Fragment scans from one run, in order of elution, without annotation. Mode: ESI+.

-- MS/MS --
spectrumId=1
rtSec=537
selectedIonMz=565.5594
m/z  RelativeIntensity
99.0793  12
115.0772  19
117.0929  47
146.1138  9
175.1320  24
215.1727  9
233.1708  10
281.3004  24
282.2784  88
283.2844  9
291.2145  12
299.3050  12
310.3081  100
311.3104  22
327.3350  19
492.1707  9
562.3721  13
563.3805  24

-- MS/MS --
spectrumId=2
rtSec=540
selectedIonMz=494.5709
m/z  RelativeIntensity
94.0328  1
98.9837  26
116.9937  1
153.0242  1
167.0669  1
235.1529  1
242.2784  1
243.2851  1
267.1700  4
270.3228  2
310.0819  1
368.0281  1
433.0183  1
435.3636  4
457.3417  1
477.1524  1
489.7333  1
494.5665  100

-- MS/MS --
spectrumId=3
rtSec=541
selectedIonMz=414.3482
m/z  RelativeIntensity
77.0432  12
79.0251  10
119.0835  19
151.0772  37
152.0781  9
161.1290  8
177.0984  14
191.1085  28
193.0883  7
194.0748  10
205.1163  11
208.1108  7
215.1553  11
257.1968  7
319.2502  8
337.2521  11
412.2802  13
414.3518  100

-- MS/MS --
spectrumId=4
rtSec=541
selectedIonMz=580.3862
m/z  RelativeIntensity
81.0310  22
115.0746  16
117.0912  20
118.0961  15
123.1136  13
186.1266  15
215.1536  11
227.2036  14
228.2063  10
244.1696  15
255.2368  18
273.1880  17
279.2322  9
282.2755  34
403.3541  9
559.4770  9
578.4105  11
580.3898  100

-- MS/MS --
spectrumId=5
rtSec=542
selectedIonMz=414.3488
m/z  RelativeIntensity
107.0868  4
119.0825  7
145.1010  4
150.0674  7
151.0749  56
152.0822  8
163.1506  4
172.0853  4
184.0705  4
189.1566  6
191.1061  7
205.1213  9
208.7883  5
317.2481  6
332.2224  5
412.3507  9
412.4702  5
414.3489  100

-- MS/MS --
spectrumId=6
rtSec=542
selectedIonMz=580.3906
m/z  RelativeIntensity
117.0919  22
155.1083  7
186.1203  7
215.1481  16
227.2012  23
233.1719  8
255.2301  28
266.2851  7
281.2433  9
282.2782  23
284.2987  8
291.2372  7
296.2590  8
310.3194  11
559.4673  15
561.4863  13
578.3864  8
580.3871  100

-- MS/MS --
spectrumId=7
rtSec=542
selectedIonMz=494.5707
m/z  RelativeIntensity
98.9846  23
129.0578  1
133.1001  1
137.0570  1
144.0866  1
155.0078  2
178.1374  2
224.2476  1
228.2088  1
267.1743  4
270.3296  2
311.2961  1
388.1733  2
394.3895  1
435.3630  6
457.3096  1
491.4142  1
494.5672  100

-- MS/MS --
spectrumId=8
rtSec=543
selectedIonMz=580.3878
m/z  RelativeIntensity
81.0308  5
99.0807  9
115.0739  5
215.1440  14
227.2028  6
233.1765  9
244.1655  6
255.2337  11
280.2668  5
282.2808  6
284.2988  8
324.2896  6
559.4774  10
561.4836  8
564.5353  11
565.5336  10
577.9135  8
580.3885  100

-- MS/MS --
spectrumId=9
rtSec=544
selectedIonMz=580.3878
m/z  RelativeIntensity
99.0809  12
117.0879  6
215.1458  8
227.1999  6
274.1936  6
282.2785  17
284.2885  9
302.2143  9
310.3075  12
311.2889  6
324.2912  8
545.3756  7
559.4709  16
564.5412  17
565.5351  11
577.3619  6
578.4908  7
580.3898  100

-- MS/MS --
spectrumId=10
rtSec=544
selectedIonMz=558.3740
m/z  RelativeIntensity
89.0593  12
109.0981  11
114.9926  9
123.1140  9
169.0940  11
213.0194  11
227.2003  22
255.2313  25
256.2407  11
303.2354  14
335.1370  13
415.2273  10
515.3456  9
555.4518  12
555.5414  12
556.3863  13
556.4371  10
558.3752  100

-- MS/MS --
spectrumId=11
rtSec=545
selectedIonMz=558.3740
m/z  RelativeIntensity
87.0430  11
95.0548  8
108.0860  13
124.0400  7
124.0851  8
199.1262  7
203.1249  8
227.1977  6
279.2304  7
391.2079  9
410.3995  7
503.3368  7
515.3136  13
516.3250  8
537.4905  11
555.3934  7
556.3610  12
558.3742  100

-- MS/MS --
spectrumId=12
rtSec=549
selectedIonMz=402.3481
m/z  RelativeIntensity
85.0970  5
95.0515  4
95.0881  4
96.0889  4
103.0509  4
111.1181  6
124.0517  6
134.0981  5
137.0605  53
138.0669  16
150.0693  11
177.0892  26
178.0931  4
203.0293  4
237.2235  5
400.2450  9
400.2816  9
402.3479  100

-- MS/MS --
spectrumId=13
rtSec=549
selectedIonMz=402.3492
m/z  RelativeIntensity
97.1009  2
107.9680  1
123.0460  2
124.0535  2
136.0502  10
137.0589  20
138.0662  15
139.0691  4
149.0614  2
150.0718  4
151.0687  1
163.0763  2
164.0783  2
177.0921  22
191.1043  2
192.0983  2
205.1635  1
402.3487  100

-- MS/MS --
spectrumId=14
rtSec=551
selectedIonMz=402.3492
m/z  RelativeIntensity
95.0840  3
109.0632  2
109.0985  2
120.0573  2
136.0291  4
136.0539  11
137.0598  29
138.0670  18
149.0953  2
150.0660  3
163.0706  2
165.0875  2
177.0908  18
191.1139  4
192.1180  3
230.0969  3
230.8924  3
402.3513  100

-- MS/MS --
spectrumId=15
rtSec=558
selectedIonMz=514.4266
m/z  RelativeIntensity
176.9635  12
177.1117  21
198.1124  11
236.2316  11
237.2436  22
251.2527  15
252.2642  12
253.2706  9
256.2592  10
297.1881  9
385.2151  9
469.3103  11
493.5009  15
494.4822  16
510.1868  9
512.3856  23
512.5127  27
514.4285  100

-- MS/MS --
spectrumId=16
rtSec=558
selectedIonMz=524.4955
m/z  RelativeIntensity
87.0415  6
101.0970  6
115.0738  5
190.8977  6
224.2323  6
247.2444  10
264.2658  12
270.3194  9
282.2745  6
284.2929  6
285.1597  7
355.2534  8
479.4037  6
506.4866  22
509.4370  11
522.4439  6
522.5967  100
524.4992  12

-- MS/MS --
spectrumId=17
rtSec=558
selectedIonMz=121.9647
m/z  RelativeIntensity
82.9388  7
90.9333  5
121.9666  100

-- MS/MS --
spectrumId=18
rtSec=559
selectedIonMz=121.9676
m/z  RelativeIntensity
121.1016  5
121.9660  100

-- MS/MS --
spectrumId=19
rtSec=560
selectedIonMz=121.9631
m/z  RelativeIntensity
98.9491  5
103.9530  3
121.9647  100

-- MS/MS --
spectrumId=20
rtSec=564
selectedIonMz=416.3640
m/z  RelativeIntensity
83.0890  3
119.0833  5
122.0733  4
149.0874  5
150.0722  9
151.0754  84
152.0771  12
159.8503  3
162.0689  3
164.0891  3
165.0904  9
176.0836  3
177.0910  6
191.1049  21
192.0995  3
205.1235  6
414.3664  10
416.3669  100

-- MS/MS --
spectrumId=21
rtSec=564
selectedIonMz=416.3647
m/z  RelativeIntensity
119.0832  2
122.0729  2
123.0791  3
124.0064  2
135.0804  2
138.0690  4
150.0690  12
151.0758  80
152.0792  12
162.0676  2
173.0941  2
177.0883  6
191.1058  14
192.1108  3
205.1217  3
219.1331  2
414.3726  3
416.3645  100

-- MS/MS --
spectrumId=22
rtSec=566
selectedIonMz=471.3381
m/z  RelativeIntensity
104.9917  8
106.9931  3
137.0971  4
161.1352  3
173.1364  4
334.2947  4
406.8735  3
428.3911  6
429.3907  4
443.3389  4
461.7654  4
467.5328  3
468.4087  6
468.5464  14
469.2294  5
469.2663  4
469.3180  3
471.3385  100

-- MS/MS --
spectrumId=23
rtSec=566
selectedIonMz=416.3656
m/z  RelativeIntensity
123.0789  2
135.0790  3
149.0971  2
150.0688  12
151.0752  64
152.0809  8
161.1326  1
164.0825  3
165.0932  3
191.1069  12
192.1111  2
205.1180  5
219.1365  2
416.3661  100

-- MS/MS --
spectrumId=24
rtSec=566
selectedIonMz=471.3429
m/z  RelativeIntensity
95.0819  6
104.9913  6
111.0811  2
141.0245  3
171.0782  2
230.1346  2
264.9377  3
291.1940  4
424.9876  3
429.4060  3
451.3543  2
468.3669  2
468.5359  3
469.2483  2
469.3691  2
471.3359  100

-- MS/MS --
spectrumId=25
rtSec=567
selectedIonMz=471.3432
m/z  RelativeIntensity
81.0708  5
104.9920  23
193.1974  6
214.2576  5
293.2830  5
405.9761  5
411.3273  9
424.7689  6
468.2816  3
468.3452  9
468.4086  4
468.5267  7
469.4010  3
471.3373  100

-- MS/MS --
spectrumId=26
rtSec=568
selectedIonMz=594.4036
m/z  RelativeIntensity
108.0866  3
115.0779  4
166.1159  4
227.2033  3
233.1843  6
255.2358  6
283.2616  5
284.2699  7
310.3082  13
311.3149  4
425.0633  3
559.4868  4
575.5322  4
581.4469  3
591.4877  3
592.4285  11
592.5392  3
594.4046  100

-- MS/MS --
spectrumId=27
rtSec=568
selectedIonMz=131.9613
m/z  RelativeIntensity
80.9401  4
86.0956  31
121.9672  100
123.9666  4
131.9608  37

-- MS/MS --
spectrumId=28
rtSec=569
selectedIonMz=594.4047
m/z  RelativeIntensity
87.0440  2
227.1976  6
236.1470  2
255.2300  4
257.1626  2
283.2598  2
307.2310  2
309.3233  3
310.3217  2
311.2930  2
382.8658  2
574.5447  2
585.4880  3
591.3963  3
591.8828  2
591.9476  2
592.4377  7
594.4044  100

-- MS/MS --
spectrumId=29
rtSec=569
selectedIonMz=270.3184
m/z  RelativeIntensity
141.1695  2
158.1548  1
191.1414  2
253.0958  2
270.3148  100

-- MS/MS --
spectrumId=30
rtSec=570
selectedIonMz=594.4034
m/z  RelativeIntensity
104.1074  2
167.0672  2
227.2008  2
255.2268  2
280.2115  2
281.2330  2
283.2677  4
309.3266  3
310.3116  8
311.1511  2
327.3376  2
377.2624  2
553.4376  2
561.1441  2
591.9250  3
592.4163  2
592.4642  3
594.4023  100

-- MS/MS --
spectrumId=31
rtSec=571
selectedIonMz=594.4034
m/z  RelativeIntensity
141.1667  4
156.9769  3
199.1714  3
227.1996  11
283.2673  9
284.2648  4
296.3022  3
299.2493  3
309.3260  5
310.3105  4
311.3246  3
328.2934  3
395.2838  3
591.2517  4
591.3746  3
591.4433  3
591.9166  4
594.4049  100

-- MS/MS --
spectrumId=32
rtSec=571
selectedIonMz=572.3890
m/z  RelativeIntensity
81.0725  5
85.1013  5
151.0722  3
227.1908  6
228.2031  3
285.3033  3
295.2308  4
297.2782  4
306.1704  5
330.2734  3
403.0046  4
460.0370  4
552.5356  4
553.9477  4
556.4509  3
569.3195  4
570.4664  8
572.3950  100

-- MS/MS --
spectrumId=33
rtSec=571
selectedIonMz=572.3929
m/z  RelativeIntensity
81.0725  6
177.1159  5
189.0741  5
266.2808  11
269.2617  5
293.2068  4
307.2118  5
325.2322  4
371.2182  6
464.5227  5
485.3070  6
527.3528  6
534.5548  4
552.5432  6
553.4078  6
569.4197  7
570.5341  8
572.3909  100

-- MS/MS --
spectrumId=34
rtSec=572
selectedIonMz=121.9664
m/z  RelativeIntensity
83.0614  4
121.9651  100

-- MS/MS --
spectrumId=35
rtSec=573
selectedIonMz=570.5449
m/z  RelativeIntensity
157.0844  5
266.2827  22
267.2111  5
267.2632  8
267.2876  6
284.2975  31
285.2979  6
302.2987  7
326.3121  7
534.5162  9
550.5237  6
551.5129  8
552.4480  5
552.5352  43
553.5371  34
568.4587  6
568.5693  6
570.5499  100

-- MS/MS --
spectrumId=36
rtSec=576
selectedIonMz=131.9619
m/z  RelativeIntensity
86.0993  9
121.9646  100
123.9633  5
131.9610  47

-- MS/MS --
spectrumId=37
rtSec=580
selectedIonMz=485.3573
m/z  RelativeIntensity
104.9933  4
119.0073  16
148.9913  3
155.0620  3
187.1536  3
201.1802  4
255.2304  4
265.2531  7
274.2469  3
285.1825  4
297.1373  4
353.1928  4
365.0994  5
466.2365  5
482.5530  7
483.2476  10
483.3715  5
485.3544  100

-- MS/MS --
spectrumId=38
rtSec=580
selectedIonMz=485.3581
m/z  RelativeIntensity
101.0714  4
104.9897  11
119.0053  6
120.0150  5
139.1074  3
170.9274  3
189.1696  4
256.2990  4
258.1283  3
283.1512  3
329.1615  3
416.0466  6
426.3625  3
439.1970  4
444.8455  4
482.4038  5
483.3310  6
485.3577  100

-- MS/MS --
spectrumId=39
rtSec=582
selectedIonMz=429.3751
m/z  RelativeIntensity
81.0677  14
90.9757  10
95.0845  9
111.0434  11
150.1026  9
160.0765  13
165.0910  58
166.0946  18
168.0743  9
177.0941  24
178.0930  11
191.1087  20
201.1239  16
205.1215  19
216.1395  10
401.3530  9
427.3061  100
429.3789  73

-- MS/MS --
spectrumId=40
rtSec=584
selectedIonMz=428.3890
m/z  RelativeIntensity
90.9777  4
93.0321  7
119.0848  6
151.0777  4
163.1127  6
165.0936  13
179.1817  4
195.0988  4
248.2014  4
259.1174  4
285.2170  4
288.2344  5
290.2606  4
389.2919  4
411.3707  6
423.2585  4
426.2149  4
428.3898  100

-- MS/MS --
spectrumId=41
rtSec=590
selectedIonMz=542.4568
m/z  RelativeIntensity
99.0803  7
147.0130  8
148.0730  8
218.0878  6
258.0563  6
265.2788  12
284.2920  6
311.2922  6
464.4202  6
481.4658  9
521.5055  15
522.5057  7
525.4512  6
539.3371  7
540.4597  7
540.4957  12
540.5323  13
542.4583  100

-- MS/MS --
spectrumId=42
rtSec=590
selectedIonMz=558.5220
m/z  RelativeIntensity
87.0443  16
206.1431  16
247.2435  16
255.1581  16
266.2877  23
276.2376  19
276.2686  80
279.2309  20
284.2932  25
457.2878  17
515.3182  52
538.5194  50
539.5154  20
555.4382  20
556.3669  16
556.4719  26
556.5308  56
558.5211  100

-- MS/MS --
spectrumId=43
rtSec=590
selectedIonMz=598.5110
m/z  RelativeIntensity
81.0338  7
87.0457  7
133.1004  7
152.1087  6
157.1205  9
230.1133  6
309.2927  8
476.4823  6
532.0223  8
542.5480  8
554.9959  6
578.4875  6
594.7383  6
595.3846  15
595.5026  10
596.3807  7
596.4319  7
598.5170  100

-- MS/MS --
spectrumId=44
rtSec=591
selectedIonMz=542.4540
m/z  RelativeIntensity
81.0301  7
128.0715  20
145.1045  8
187.1131  10
189.1608  10
264.2607  7
268.2984  7
276.7967  7
397.2943  7
479.2223  7
493.1557  6
501.0350  8
521.4974  6
522.5149  7
525.4431  17
526.4310  8
540.5399  19
542.4563  100

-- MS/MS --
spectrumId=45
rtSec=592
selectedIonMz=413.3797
m/z  RelativeIntensity
97.0659  9
109.0609  14
115.0518  9
123.0798  12
133.1006  8
135.1288  10
137.1335  12
241.2081  11
253.1101  6
395.3640  17
411.2398  5
411.2746  5
411.3485  5
413.3818  100

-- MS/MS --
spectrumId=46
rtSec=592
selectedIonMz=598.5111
m/z  RelativeIntensity
117.0902  8
133.0826  8
171.0667  8
237.8165  14
282.2770  7
301.1638  7
334.2126  8
353.4024  9
387.3042  10
433.8995  7
437.2689  9
538.5205  7
557.4019  13
595.4852  24
595.5981  16
596.3297  7
596.6868  10
598.5125  100

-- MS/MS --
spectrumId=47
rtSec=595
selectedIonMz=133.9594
m/z  RelativeIntensity
82.9261  5
122.9697  13
123.9649  100
133.9591  37

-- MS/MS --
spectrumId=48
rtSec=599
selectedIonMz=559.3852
m/z  RelativeIntensity
82.9459  4
87.0445  12
125.0693  5
127.0718  5
195.0363  6
235.9665  5
495.3032  4
499.3360  3
513.3878  4
515.3176  19
516.3299  6
536.8816  4
556.4782  5
556.5369  4
556.9861  4
557.3748  8
557.4474  5
559.3793  100

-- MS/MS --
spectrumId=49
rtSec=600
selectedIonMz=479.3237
m/z  RelativeIntensity
87.0443  4
98.9826  17
118.0889  4
124.9363  14
140.0678  4
225.2204  4
227.2014  4
266.8799  4
267.1669  6
278.8265  7
282.2759  4
359.2221  4
384.1924  3
419.2430  4
421.1858  4
438.3566  4
476.2642  3
479.3209  100

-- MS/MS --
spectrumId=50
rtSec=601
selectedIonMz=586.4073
m/z  RelativeIntensity
135.0076  9
158.9674  9
174.0502  9
227.2003  13
282.2978  8
297.3009  10
298.3106  8
344.2249  9
435.8089  12
548.5451  9
549.5223  10
566.5533  30
583.3885  12
583.9000  9
584.4053  14
584.4481  9
584.5598  19
586.4023  100

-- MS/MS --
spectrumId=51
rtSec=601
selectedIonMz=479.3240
m/z  RelativeIntensity
98.9838  7
138.9774  3
216.9217  3
311.1411  6
361.2194  2
370.9636  3
406.2484  3
414.3570  4
419.2375  3
432.3618  3
435.3529  8
459.0025  3
460.3451  4
460.4400  3
476.4052  3
477.2971  4
477.3351  4
479.3246  100

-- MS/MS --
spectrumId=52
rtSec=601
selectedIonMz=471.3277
m/z  RelativeIntensity
96.0873  3
132.8262  4
138.9043  3
147.1119  3
190.8983  3
226.9492  4
310.3309  3
346.9831  4
409.1850  4
411.1853  3
411.2303  3
430.8991  3
468.3969  3
468.5350  10
469.2011  3
469.2346  2
469.3115  5
471.3273  100

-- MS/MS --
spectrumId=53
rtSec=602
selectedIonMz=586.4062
m/z  RelativeIntensity
123.1172  9
159.1351  8
164.1508  7
185.8869  8
227.2026  7
268.2330  6
311.2931  8
427.2530  8
481.2284  7
516.8983  11
543.1486  7
566.5505  13
572.2720  8
582.8627  15
583.3715  8
583.8944  10
584.4744  12
586.4088  100

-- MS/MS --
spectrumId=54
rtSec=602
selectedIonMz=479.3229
m/z  RelativeIntensity
89.0588  4
98.9837  2
124.9391  9
180.1468  3
216.9268  2
267.1655  2
311.1338  14
345.2286  4
360.0195  3
372.9659  2
434.2943  3
439.3545  3
477.2948  5
479.3241  100

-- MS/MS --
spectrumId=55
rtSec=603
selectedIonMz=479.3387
m/z  RelativeIntensity
98.9794  100
124.9365  32
129.0904  35
145.0991  33
149.0435  37
167.0671  36
190.9009  51
215.0848  28
253.0215  37
267.1720  32
283.1771  40
311.1359  51
311.2984  35
315.1698  31
341.1878  49
347.1447  36
409.2554  35
431.3517  29

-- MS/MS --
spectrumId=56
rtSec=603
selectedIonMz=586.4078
m/z  RelativeIntensity
85.0450  12
103.1298  12
117.0912  11
157.0888  11
244.1848  12
281.2946  12
298.9774  14
358.9649  18
475.9864  11
553.3385  13
566.5511  14
582.8162  12
582.8705  37
583.3793  33
583.8704  23
584.2825  18
584.4749  16
586.4065  100

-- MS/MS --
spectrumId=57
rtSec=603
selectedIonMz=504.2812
m/z  RelativeIntensity
151.0958  16
200.0613  10
314.1379  15
423.0045  19
431.3149  16
437.1600  13
437.1935  18
457.2747  48
458.1710  17
458.2807  14
459.2904  13
465.0235  17
501.3548  33
501.6029  13
502.3156  11
502.3450  13
502.4705  11
504.2831  100

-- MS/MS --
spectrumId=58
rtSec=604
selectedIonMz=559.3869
m/z  RelativeIntensity
87.0437  13
117.0880  5
122.0709  6
133.0954  7
203.1258  5
284.9100  5
391.1141  5
446.1187  7
473.2742  10
515.3368  13
518.9783  5
519.2580  5
556.3568  8
556.4689  11
557.3632  10
557.3980  15
557.4590  9
559.3819  100

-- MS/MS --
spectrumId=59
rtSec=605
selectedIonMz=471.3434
m/z  RelativeIntensity
104.9906  35
107.0853  35
121.1038  35
133.0857  32
137.1308  30
151.1126  40
204.0292  68
205.1958  38
239.1414  52
346.9664  29
353.1518  37
423.3279  46
425.3195  32
426.4059  35
427.2034  35
468.4106  100
468.5410  49
469.4269  54

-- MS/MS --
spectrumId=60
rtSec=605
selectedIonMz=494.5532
m/z  RelativeIntensity
90.9781  81
98.9835  100
137.0629  38
177.1338  41
190.8730  44
203.1283  37
214.1410  35
221.1149  37
240.2748  73
242.2856  43
281.8009  41
318.7919  35
375.2547  38
436.3646  51
464.3192  48
491.2277  35
492.5504  49
492.9760  37

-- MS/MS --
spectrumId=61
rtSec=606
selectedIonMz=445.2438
m/z  RelativeIntensity
151.1018  5
158.9573  4
361.0125  5
399.2363  19
443.0136  5
443.2077  4
443.2951  21
443.3353  22
443.4395  9
445.2385  100

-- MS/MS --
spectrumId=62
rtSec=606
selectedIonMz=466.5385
m/z  RelativeIntensity
81.0712  4
90.9745  3
145.1030  3
177.1214  4
205.1049  4
205.1972  3
213.1468  3
214.2533  4
239.1520  5
267.1484  5
341.2030  3
408.4022  3
421.3515  4
422.3609  3
423.3343  3
425.0304  3
450.3546  3
466.5352  100

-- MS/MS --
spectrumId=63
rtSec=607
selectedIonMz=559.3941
m/z  RelativeIntensity
87.0457  84
89.0632  65
140.0697  38
158.9624  57
203.1302  47
226.9572  43
239.1199  43
329.1510  44
386.4496  50
399.2305  51
490.3020  49
513.3489  74
515.3070  56
556.3570  47
556.8455  37
557.3643  53
557.4545  96
557.5060  100

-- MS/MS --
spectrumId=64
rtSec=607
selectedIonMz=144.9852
m/z  RelativeIntensity
121.9659  100
123.9635  3
131.9615  45
144.9818  30

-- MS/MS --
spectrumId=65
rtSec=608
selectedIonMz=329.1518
m/z  RelativeIntensity
76.9984  30
90.9751  30
158.9635  100
162.9041  28
163.9033  33
207.1252  61
220.9485  35
283.1557  51
301.1600  30
310.3010  26
327.1691  46
327.3514  35

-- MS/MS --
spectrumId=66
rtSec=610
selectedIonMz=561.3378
m/z  RelativeIntensity
80.9492  5
85.0956  6
117.0300  5
198.0208  5
267.1161  5
280.2702  6
282.2862  13
305.1208  5
326.1254  5
327.3293  5
404.2093  5
457.2843  5
465.4734  6
515.3138  21
559.3323  11
559.3766  100
559.5143  35
559.5911  10

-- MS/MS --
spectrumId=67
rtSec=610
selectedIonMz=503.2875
m/z  RelativeIntensity
90.9747  4
144.0949  3
240.2660  3
245.2319  4
376.7128  4
385.8183  4
430.9722  3
437.2354  3
457.2811  15
461.0059  3
461.5162  4
500.4179  4
501.2981  7
501.3351  22
501.3810  10
501.4243  4
501.7244  4
503.2805  100

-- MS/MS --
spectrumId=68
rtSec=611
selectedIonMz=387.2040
m/z  RelativeIntensity
93.0674  10
242.9864  11
264.1940  9
303.2166  10
306.1752  10
311.0858  11
341.1955  79
371.0539  11
384.2881  15
384.4012  9
385.0069  9
385.2510  100
385.2928  70
385.3528  8

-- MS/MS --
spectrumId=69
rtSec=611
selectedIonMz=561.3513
m/z  RelativeIntensity
115.1168  6
242.2811  5
281.3069  4
282.2810  9
299.2926  4
351.9379  4
376.9338  5
427.0191  5
434.4659  4
515.2962  12
516.5493  4
519.2584  7
545.4977  5
559.1467  4
559.1951  5
559.3133  12
559.3787  100
559.5215  35

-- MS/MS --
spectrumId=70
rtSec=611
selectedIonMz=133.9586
m/z  RelativeIntensity
87.0935  4
122.9651  4
123.9644  100
124.9667  8
125.9600  3
133.9604  48

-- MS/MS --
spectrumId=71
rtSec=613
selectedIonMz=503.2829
m/z  RelativeIntensity
80.9481  4
177.1041  5
187.1508  4
191.0341  5
242.1952  6
317.0047  4
340.1834  5
357.2052  6
399.2339  4
433.0078  4
437.1913  6
442.3932  5
447.2791  5
457.2780  12
459.2605  4
500.4397  6
501.3690  8
503.2804  100

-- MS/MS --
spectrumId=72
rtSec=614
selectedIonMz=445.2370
m/z  RelativeIntensity
250.9449  11
342.2104  19
354.2361  16
377.1482  18
399.1954  14
399.2339  51
407.1513  11
427.2443  12
427.3463  13
443.3072  82
443.3376  100

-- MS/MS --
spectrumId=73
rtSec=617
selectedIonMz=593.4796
m/z  RelativeIntensity
87.0441  13
101.0594  10
145.9880  7
203.1409  8
217.9303  11
255.2314  8
280.3086  9
310.3064  7
429.2513  7
488.0617  8
533.3026  6
573.3581  6
574.5605  8
590.3429  7
590.4254  12
590.4763  9
591.3883  10
593.4824  100

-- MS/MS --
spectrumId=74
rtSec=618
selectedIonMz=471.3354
m/z  RelativeIntensity
107.0844  5
119.0845  7
121.0983  6
122.0973  6
169.0796  7
198.0185  7
323.1430  4
348.2294  5
386.9770  4
409.3773  5
425.2376  4
467.6594  4
468.3508  5
468.4264  17
468.5337  18
469.2728  5
469.5202  5
471.3297  100

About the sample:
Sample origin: Homo sapiens
MS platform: maXis
Preparation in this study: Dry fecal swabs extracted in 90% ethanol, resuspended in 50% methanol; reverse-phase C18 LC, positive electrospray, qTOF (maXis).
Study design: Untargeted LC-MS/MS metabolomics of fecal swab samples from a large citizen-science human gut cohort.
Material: feces
Extract: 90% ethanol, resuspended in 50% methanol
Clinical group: healthy
Dataset: AmericanGut3K dataset
